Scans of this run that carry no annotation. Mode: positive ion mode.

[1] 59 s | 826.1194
188.0706; 26 / 189.0749; 3 / 205.0968; 14 / 206.1010; 2 / 622.0289; 100 / 623.0325; 16 / 624.0331; 3

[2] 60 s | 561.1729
132.0793; 2 / 144.0803; 3 / 146.0609; 10 / 159.0922; 3 / 188.0705; 100 / 189.0748; 11 / 205.0964; 26 / 206.1008; 3

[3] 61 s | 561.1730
146.0603; 14 / 159.0898; 3 / 188.0706; 100 / 189.0723; 13 / 205.0974; 24 / 206.0995; 5

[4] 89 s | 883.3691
120.0812; 4 / 166.0864; 17 / 278.1025; 3 / 295.1289; 100 / 296.1326; 19 / 297.1310; 2

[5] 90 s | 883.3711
120.0818; 3 / 166.0862; 26 / 278.1033; 3 / 295.1294; 100 / 296.1321; 18 / 297.1363; 2

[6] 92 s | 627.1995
166.0855; 14 / 240.0537; 16 / 295.1271; 15 / 296.1283; 8 / 305.0807; 7 / 333.0769; 20 / 334.0603; 5 / 351.0856; 100 / 352.0854; 12 / 369.0936; 16 / 370.0987; 5 / 462.1124; 5 / 498.1527; 11 / 542.0152; 9 / 623.0339; 5 / 624.0361; 61 / 625.0402; 7 / 627.1960; 16

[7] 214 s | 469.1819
184.0729; 5 / 191.0818; 5 / 285.0700; 6 / 289.0459; 17 / 298.0498; 8 / 304.0526; 7 / 307.0596; 100 / 307.1236; 3 / 308.0593; 16 / 313.0526; 4 / 325.0652; 4 / 325.1424; 5 / 329.0313; 3 / 359.0424; 4

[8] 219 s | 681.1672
85.0289; 3 / 127.0379; 3 / 207.0614; 3 / 271.0608; 100 / 272.0634; 19 / 285.0775; 3 / 313.0674; 3 / 395.0938; 2 / 433.1152; 14 / 434.1163; 5 / 519.1049; 2 / 622.0303; 3 / 681.1697; 3

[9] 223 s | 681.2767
140.0717; 6 / 204.0671; 13 / 205.0692; 2 / 206.0804; 6 / 259.1085; 7 / 271.0588; 7 / 301.1184; 60 / 302.1203; 13 / 313.1186; 7 / 319.1291; 100 / 320.1315; 17 / 321.1379; 2 / 335.1267; 3 / 337.1398; 17 / 338.1427; 3 / 345.1449; 7

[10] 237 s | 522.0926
127.0391; 2 / 145.0273; 3 / 151.0385; 4 / 177.0546; 6 / 201.0080; 4 / 219.0238; 2 / 219.1013; 3 / 237.0263; 9 / 255.0651; 100 / 256.0683; 18 / 257.0663; 3 / 271.0612; 14 / 272.0637; 2 / 273.0754; 5 / 277.0037; 3 / 277.0479; 60 / 278.0495; 9 / 311.0169; 4 / 329.0318; 11 / 353.0342; 4 / 365.0365; 2 / 367.0470; 4 / 371.0452; 6 / 383.0481; 8 / 385.0570; 3 / 439.0978; 10 / 455.0659; 13 / 456.0608; 4 / 473.0758; 4 / 474.0820; 2 / 481.1121; 37 / 482.1125; 10 / 491.0888; 3 / 503.1205; 3

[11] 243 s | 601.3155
129.1004; 16 / 147.0441; 10 / 151.0365; 8 / 167.0704; 17 / 175.0393; 21 / 176.0430; 19 / 177.0575; 10 / 181.0491; 100 / 182.0551; 10 / 186.0942; 6 / 199.0395; 8 / 201.1190; 7 / 202.0864; 5 / 207.0644; 66 / 208.0661; 50 / 209.0645; 8 / 209.0786; 10 / 213.0956; 6 / 229.1129; 6 / 255.0667; 34 / 256.0690; 8 / 406.2359; 6 / 425.0690; 16 / 525.3044; 5

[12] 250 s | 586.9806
70.0661; 23 / 120.0809; 72 / 135.1147; 10 / 145.0491; 9 / 163.0591; 9 / 177.0524; 22 / 181.0475; 10 / 185.1644; 10 / 195.1370; 11 / 207.1129; 47 / 217.0966; 11 / 217.1341; 100 / 218.1369; 20 / 226.1189; 9 / 233.1644; 10 / 235.1077; 85 / 236.1110; 14 / 245.1293; 34 / 261.1596; 14 / 271.0604; 9 / 314.1500; 11 / 332.1592; 39 / 348.1920; 35 / 364.1649; 23 / 477.7434; 10 / 486.2579; 25 / 486.7529; 13 / 499.2554; 10 / 526.2723; 35 / 526.7714; 18 / 534.7812; 93 / 535.2825; 60 / 535.7829; 18 / 584.3141; 40 / 584.8149; 18 / 586.9778; 10

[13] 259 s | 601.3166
70.0661; 12 / 86.0971; 9 / 120.0811; 48 / 175.1190; 15 / 177.0544; 8 / 184.1085; 10 / 195.0761; 13 / 207.1129; 26 / 212.1037; 8 / 217.1356; 12 / 233.1627; 10 / 235.1080; 32 / 255.1122; 15 / 261.1606; 9 / 300.1350; 11 / 314.1522; 7 / 325.1176; 8 / 341.1549; 9 / 342.1454; 21 / 348.1899; 19 / 359.1746; 10 / 363.0393; 9 / 364.1617; 10 / 425.0670; 14 / 450.7378; 31 / 451.2359; 9 / 490.7497; 19 / 491.2488; 11 / 499.2001; 8 / 499.2627; 100 / 499.7610; 47 / 500.2645; 17 / 548.7947; 26 / 549.2967; 18 / 589.9647; 10 / 590.3019; 7

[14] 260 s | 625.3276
120.0810; 3 / 177.0548; 3 / 393.9709; 3 / 455.9891; 2 / 475.9966; 3 / 477.9901; 5 / 534.7803; 5 / 535.2822; 3 / 540.0063; 12 / 541.0103; 2 / 558.0168; 4 / 584.3149; 2 / 622.0291; 100 / 623.0321; 27

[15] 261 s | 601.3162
70.0664; 12 / 120.0801; 60 / 175.1184; 17 / 184.1088; 14 / 195.0765; 14 / 207.1131; 21 / 212.1042; 14 / 217.1333; 17 / 227.1165; 8 / 233.1631; 17 / 235.1068; 43 / 245.1260; 11 / 254.1306; 10 / 255.1116; 13 / 300.1349; 14 / 325.1176; 8 / 341.1582; 9 / 342.1423; 21 / 348.1878; 15 / 349.1982; 8 / 359.1714; 16 / 364.1644; 16 / 382.1760; 9 / 425.0694; 13 / 450.7354; 27 / 451.2402; 11 / 490.2550; 11 / 490.7492; 24 / 491.2530; 11 / 499.2632; 100 / 499.7650; 58 / 500.2678; 15 / 548.7990; 32 / 549.2977; 19 / 549.7964; 11 / 590.3005; 9

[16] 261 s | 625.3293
120.0801; 3 / 177.0538; 2 / 311.0807; 3 / 393.9710; 3 / 455.9873; 2 / 475.9913; 3 / 477.9889; 5 / 534.7840; 3 / 535.2800; 3 / 540.0063; 12 / 558.0182; 4 / 622.0291; 100 / 623.0318; 24

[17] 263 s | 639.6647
120.0796; 36 / 142.0628; 15 / 167.0476; 19 / 170.0564; 12 / 175.1163; 14 / 184.0712; 31 / 195.0405; 19 / 201.0985; 24 / 207.0649; 14 / 207.1073; 14 / 212.0682; 14 / 217.1340; 48 / 229.0956; 36 / 235.1085; 34 / 245.1287; 18 / 264.0975; 13 / 309.1164; 14 / 314.1511; 13 / 326.1483; 13 / 332.1595; 20 / 333.0621; 93 / 348.1919; 18 / 450.7386; 26 / 451.2372; 20 / 452.2176; 12 / 490.7502; 22 / 491.2520; 18 / 499.2611; 100 / 499.7664; 52 / 500.2634; 15 / 548.7990; 26 / 549.2982; 17 / 563.3000; 29 / 563.6341; 22 / 605.3407; 25 / 605.8407; 21

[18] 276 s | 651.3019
85.0293; 6 / 109.0275; 9 / 127.0394; 23 / 141.0176; 10 / 145.0503; 10 / 166.0846; 10 / 187.0589; 21 / 205.0698; 21 / 297.1265; 10 / 303.1311; 6 / 311.1396; 9 / 337.1191; 100 / 338.1259; 61 / 339.1317; 32 / 340.1338; 7 / 369.1460; 35 / 370.1508; 26 / 371.1552; 15 / 381.3203; 7 / 421.3479; 12 / 436.2227; 34 / 437.2238; 9 / 439.3563; 17 / 457.3695; 17 / 458.1749; 6 / 458.3712; 8 / 459.1724; 10 / 462.2034; 55 / 463.2066; 20 / 464.2145; 6 / 474.1630; 6 / 494.2281; 40 / 495.2281; 14 / 583.2517; 9 / 599.2504; 6 / 619.2733; 16

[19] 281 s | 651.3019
127.0364; 6 / 166.0876; 18 / 269.1307; 9 / 271.1410; 7 / 297.1234; 21 / 311.1369; 35 / 312.1470; 13 / 337.1182; 73 / 338.1236; 46 / 339.1332; 85 / 340.1358; 20 / 357.1425; 7 / 369.1455; 18 / 370.1501; 11 / 371.1632; 19 / 372.1642; 7 / 434.1747; 8 / 436.1665; 7 / 436.2237; 100 / 437.2259; 28 / 438.2285; 6 / 458.1701; 10 / 459.1819; 16 / 462.2024; 58 / 463.2015; 9 / 464.2186; 10 / 476.1832; 16 / 494.1935; 20 / 494.2296; 17 / 495.2033; 18 / 559.2503; 7 / 583.2498; 11 / 601.2658; 13 / 619.2761; 76 / 620.2814; 26 / 651.3083; 9

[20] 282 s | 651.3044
124.0756; 21 / 174.0561; 11 / 204.0659; 22 / 206.0809; 8 / 243.1146; 6 / 269.1267; 7 / 285.1217; 13 / 297.1233; 36 / 298.1282; 9 / 303.1342; 57 / 304.1368; 9 / 315.1340; 7 / 329.1512; 19 / 337.1153; 11 / 338.1228; 6 / 339.1298; 9 / 406.1784; 10 / 416.1553; 11 / 430.1753; 5 / 433.1617; 7 / 434.1696; 7 / 436.2263; 14 / 446.1696; 7 / 447.1790; 9 / 458.1771; 6 / 462.2063; 7 / 474.1670; 81 / 475.1733; 69 / 476.1787; 32 / 506.1900; 8 / 507.2012; 14 / 599.2500; 100 / 600.2533; 30 / 601.2600; 13 / 619.2719; 9 / 631.2742; 8

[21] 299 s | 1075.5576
111.0426; 4 / 115.0392; 4 / 129.0548; 4 / 133.0488; 4 / 141.0190; 11 / 147.0650; 11 / 149.1353; 4 / 159.0267; 5 / 163.0605; 5 / 169.0494; 7 / 177.1649; 5 / 187.0577; 5 / 189.1644; 5 / 201.1626; 7 / 203.1797; 10 / 205.1576; 4 / 215.1849; 4 / 217.1968; 8 / 245.1842; 4 / 247.0801; 8 / 315.2651; 4 / 365.3185; 8 / 405.3526; 25 / 406.3548; 6 / 421.3472; 12 / 423.3623; 100 / 424.3643; 28 / 425.3712; 4 / 439.3585; 15 / 440.3592; 6 / 441.3714; 21 / 442.3848; 5 / 457.3674; 10 / 458.3751; 5 / 581.3876; 6 / 599.3977; 8

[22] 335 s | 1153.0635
85.0284; 7 / 109.0280; 32 / 127.0399; 12 / 139.0408; 6 / 141.0192; 20 / 145.0519; 8 / 149.1345; 6 / 159.0284; 7 / 163.0609; 6 / 169.0489; 100 / 170.0536; 15 / 189.1604; 8 / 205.1591; 6 / 211.0603; 9 / 217.1953; 8 / 243.2124; 6 / 245.1903; 6 / 271.0835; 17 / 331.1024; 72 / 332.1049; 11 / 405.3461; 11 / 406.3498; 11 / 421.3468; 13 / 422.3469; 7 / 423.3627; 98 / 424.3660; 30 / 439.3570; 30 / 440.3611; 10 / 441.3690; 7 / 453.3353; 9 / 457.3672; 10 / 458.3721; 6 / 581.3814; 11 / 599.3953; 12 / 600.3997; 7 / 1051.5099; 10

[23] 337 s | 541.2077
255.0650; 100 / 256.0674; 17 / 257.0815; 4 / 271.0599; 16 / 272.0657; 4

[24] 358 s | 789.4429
184.0730; 11 / 313.0450; 5 / 331.0654; 37 / 439.3551; 3 / 481.3660; 4 / 789.4440; 100

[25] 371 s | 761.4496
127.0415; 7 / 133.0998; 7 / 135.1160; 7 / 141.0196; 40 / 159.0263; 5 / 163.1487; 5 / 173.1316; 6 / 177.1643; 7 / 184.0731; 50 / 187.1480; 7 / 189.1680; 10 / 191.1833; 6 / 193.1604; 6 / 201.1652; 12 / 203.1779; 11 / 207.1716; 6 / 215.1759; 5 / 217.1957; 6 / 219.1745; 12 / 231.1741; 6 / 245.1905; 23 / 246.1940; 7 / 255.2144; 6 / 273.2208; 8 / 285.2228; 6 / 313.2537; 7 / 381.3116; 16 / 403.3416; 6 / 409.3443; 9 / 421.3466; 67 / 422.3497; 9 / 423.3657; 13 / 424.3717; 7 / 439.3591; 100 / 440.3649; 27 / 597.3743; 6

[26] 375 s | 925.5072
127.0390; 12 / 141.0180; 16 / 145.0493; 30 / 146.0530; 2 / 149.1320; 2 / 159.0286; 5 / 163.0598; 7 / 177.0392; 3 / 177.1638; 4 / 189.1642; 4 / 191.1790; 3 / 201.1634; 6 / 203.1793; 7 / 205.1589; 4 / 205.1950; 2 / 207.1739; 2 / 215.1796; 3 / 217.1945; 9 / 219.1740; 3 / 229.1950; 3 / 365.3209; 5 / 405.3520; 23 / 406.3560; 7 / 423.3624; 100 / 424.3660; 34 / 425.3690; 5 / 441.3730; 4 / 549.3937; 2 / 567.4041; 8 / 568.4071; 3 / 581.3818; 4 / 599.3942; 7 / 600.3990; 3

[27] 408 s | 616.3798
117.0928; 16 / 175.0631; 7 / 188.0890; 7 / 193.0622; 26 / 193.1416; 6 / 207.1094; 9 / 233.0899; 16 / 251.1034; 100 / 252.1057; 20 / 253.1043; 5 / 309.1447; 23 / 310.1463; 8 / 313.2726; 14 / 323.1952; 5 / 351.9567; 9 / 367.1865; 34 / 368.1899; 11 / 381.2397; 5 / 393.9738; 11 / 425.2299; 11 / 437.2021; 13 / 475.9879; 6 / 477.9828; 11 / 532.3043; 6 / 540.0060; 22 / 558.0159; 15 / 577.3414; 7

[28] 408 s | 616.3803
117.0902; 12 / 157.1226; 6 / 184.0775; 7 / 193.0593; 25 / 207.1128; 13 / 233.0906; 16 / 251.1031; 100 / 252.1047; 20 / 309.1433; 9 / 313.2724; 11 / 367.1870; 23 / 393.9690; 9 / 413.9826; 7 / 425.2254; 10 / 475.9889; 9 / 477.9943; 14 / 532.3027; 7 / 540.0040; 38 / 558.0128; 14 / 577.3516; 7

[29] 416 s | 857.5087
184.0732; 9 / 263.2379; 4 / 265.0099; 3 / 283.0190; 100 / 284.0227; 7 / 285.0269; 4 / 573.4807; 2 / 575.5022; 22 / 576.5092; 18 / 577.5121; 10 / 578.5139; 3 / 597.4813; 5 / 598.4978; 3 / 599.5028; 27 / 600.5102; 8 / 601.5154; 3 / 855.5046; 2 / 857.5152; 24

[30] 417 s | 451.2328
155.0102; 2 / 282.2809; 3 / 313.2720; 13 / 314.2784; 2 / 451.2306; 100

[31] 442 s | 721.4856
184.0743; 5 / 255.0695; 3 / 335.2173; 4 / 353.2316; 4 / 577.5203; 13 / 578.5204; 6 / 621.4927; 3 / 623.5040; 3 / 718.4547; 5 / 719.4686; 29 / 721.4845; 100

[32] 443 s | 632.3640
111.0456; 25 / 129.0546; 30 / 147.0677; 26 / 179.1107; 14 / 183.0997; 19 / 201.1140; 100 / 215.1301; 34 / 329.1587; 18 / 337.0984; 14 / 339.1867; 22 / 401.2142; 19 / 415.2339; 36 / 416.2300; 16 / 489.3581; 26 / 615.3413; 94 / 616.3470; 42

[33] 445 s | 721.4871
184.0752; 6 / 269.1651; 1 / 335.2170; 4 / 336.2213; 1 / 353.2305; 3 / 391.2451; 3 / 409.2553; 3 / 410.2593; 1 / 577.5215; 5 / 578.5164; 2 / 599.5130; 1 / 601.5200; 1 / 621.3990; 2 / 621.4828; 2 / 718.4627; 3 / 719.4672; 9 / 721.4871; 100

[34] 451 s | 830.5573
123.1165; 2 / 184.0730; 100 / 185.0771; 5 / 239.2371; 5 / 263.2361; 4 / 313.2750; 3 / 573.4885; 6 / 574.4855; 2 / 575.5046; 88 / 576.5070; 14 / 794.5382; 2 / 812.5450; 12 / 813.5510; 8 / 814.5541; 3 / 830.5483; 5

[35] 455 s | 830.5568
184.0733; 100 / 185.0771; 7 / 239.2375; 3 / 263.2363; 3 / 313.2729; 3 / 337.2737; 2 / 573.4883; 6 / 575.5044; 77 / 576.5065; 13 / 812.5420; 15 / 813.5451; 8 / 814.5560; 2 / 828.5334; 3 / 830.5494; 5

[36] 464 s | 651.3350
184.0735; 20 / 649.4598; 3 / 651.3347; 100

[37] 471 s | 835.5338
95.0850; 3 / 123.1159; 2 / 184.0730; 32 / 185.0767; 2 / 239.2372; 5 / 263.2359; 5 / 313.2744; 4 / 337.2752; 2 / 573.4900; 2 / 575.5041; 100 / 576.5063; 43 / 577.5148; 14 / 578.5173; 3 / 832.5677; 3

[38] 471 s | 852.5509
123.1163; 2 / 184.0752; 5 / 239.2363; 3 / 263.2381; 4 / 283.0192; 45 / 313.2765; 4 / 573.4886; 2 / 575.4155; 2 / 575.5036; 100 / 576.5081; 44 / 577.5150; 11 / 578.5158; 3 / 589.4841; 2 / 597.4880; 4 / 667.4543; 3

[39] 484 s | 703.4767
184.0716; 10 / 229.1517; 2 / 277.2162; 2 / 317.2118; 6 / 353.2308; 3 / 373.2331; 2 / 409.2591; 2 / 561.4868; 11 / 562.4911; 4 / 601.5200; 2 / 602.5191; 3 / 603.5503; 2 / 700.4486; 2 / 701.3541; 2 / 701.4622; 18 / 703.4769; 100

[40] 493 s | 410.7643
86.0966; 7 / 124.9985; 16 / 163.0161; 10 / 181.0287; 6 / 184.0711; 11 / 216.9787; 10 / 319.1938; 16 / 320.2038; 7 / 337.2035; 100 / 338.2070; 19 / 355.2177; 15 / 357.2316; 5

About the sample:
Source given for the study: food metagenome
MS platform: maXis
Preparation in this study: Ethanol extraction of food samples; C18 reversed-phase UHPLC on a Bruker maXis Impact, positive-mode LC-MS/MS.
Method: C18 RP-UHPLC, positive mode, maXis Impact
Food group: Tofu
Extract: ethanol
Material: tofu
Project: GFOP - Food - Plate15 grain
